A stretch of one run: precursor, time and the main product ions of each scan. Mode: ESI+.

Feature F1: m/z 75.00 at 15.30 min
m/z (Th);Abundance
59.0502;1000
69.0459;311
61.0318;194
53.0026;172
58.0346;146
60.0499;135
60.0798;82
55.0557;74
70.0676;68
53.0401;59

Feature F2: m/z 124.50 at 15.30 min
m/z (Th);Abundance
118.0852;1000
58.0645;685
59.0493;260
59.0716;217
121.0297;174
122.0949;141
72.0797;118
65.0383;112
73.0645;106
91.0516;88

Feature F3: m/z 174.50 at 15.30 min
m/z (Th);Abundance
158.1545;1000
149.0221;707
135.0461;368
163.0387;280
170.0946;265
162.1101;198
123.1152;187
131.0840;173
135.1075;167
133.0684;165

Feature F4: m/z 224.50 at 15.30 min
m/z (Th);Abundance
149.0246;1000
205.1609;864
214.2539;656
93.0704;353
165.0537;339
159.0686;269
173.0851;257
219.1732;225
77.0391;220
206.1621;218

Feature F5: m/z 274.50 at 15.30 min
m/z (Th);Abundance
149.0236;1000
256.2993;279
150.0256;130
205.0848;71
257.3040;46

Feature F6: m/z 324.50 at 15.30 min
m/z (Th);Abundance
312.3244;1000
314.3411;915
98.9833;874
174.9915;445
301.2096;318
250.9989;298
112.8950;280
317.1215;275
313.3242;274
209.1109;247

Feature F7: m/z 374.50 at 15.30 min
m/z (Th);Abundance
355.2660;1000
105.0687;988
357.2780;687
356.2702;378
149.0241;340
337.2492;259
121.0648;240
354.2371;216
358.2869;214
355.0789;204

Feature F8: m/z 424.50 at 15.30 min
m/z (Th);Abundance
409.1638;1000
391.2825;994
355.2645;962
373.2746;931
387.1807;740
357.2758;642
121.0651;350
337.2549;321
410.1654;316
356.2672;305

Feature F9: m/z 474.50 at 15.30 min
m/z (Th);Abundance
468.3089;1000
184.0741;999
341.0198;579
445.1226;515
429.0882;425
469.3027;304
446.1197;239
369.1247;225
430.0935;204
453.2226;200

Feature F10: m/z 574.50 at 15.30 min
m/z (Th);Abundance
570.3275;1000
562.3252;997
561.3375;970
569.2684;958
563.3427;855
560.3081;831
570.1645;718
566.2882;693
559.3977;659
112.8925;656

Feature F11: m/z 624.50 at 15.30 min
m/z (Th);Abundance
610.1835;1000
355.0669;624
611.1804;519
612.1773;367
356.0651;203
221.0851;178
357.0742;130
281.0496;124
613.1713;119
266.9966;110

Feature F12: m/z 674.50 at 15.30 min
m/z (Th);Abundance
429.0912;1000
280.2645;834
298.2774;768
652.4140;586
666.4118;533
658.3422;509
430.0836;492
341.0248;481
651.3366;428
671.2975;394

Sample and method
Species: Homo sapiens
MS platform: TripleTOF 5600+
Material: serum
Clinical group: NASH without carcinoma
Method: SWATH positive mode
Data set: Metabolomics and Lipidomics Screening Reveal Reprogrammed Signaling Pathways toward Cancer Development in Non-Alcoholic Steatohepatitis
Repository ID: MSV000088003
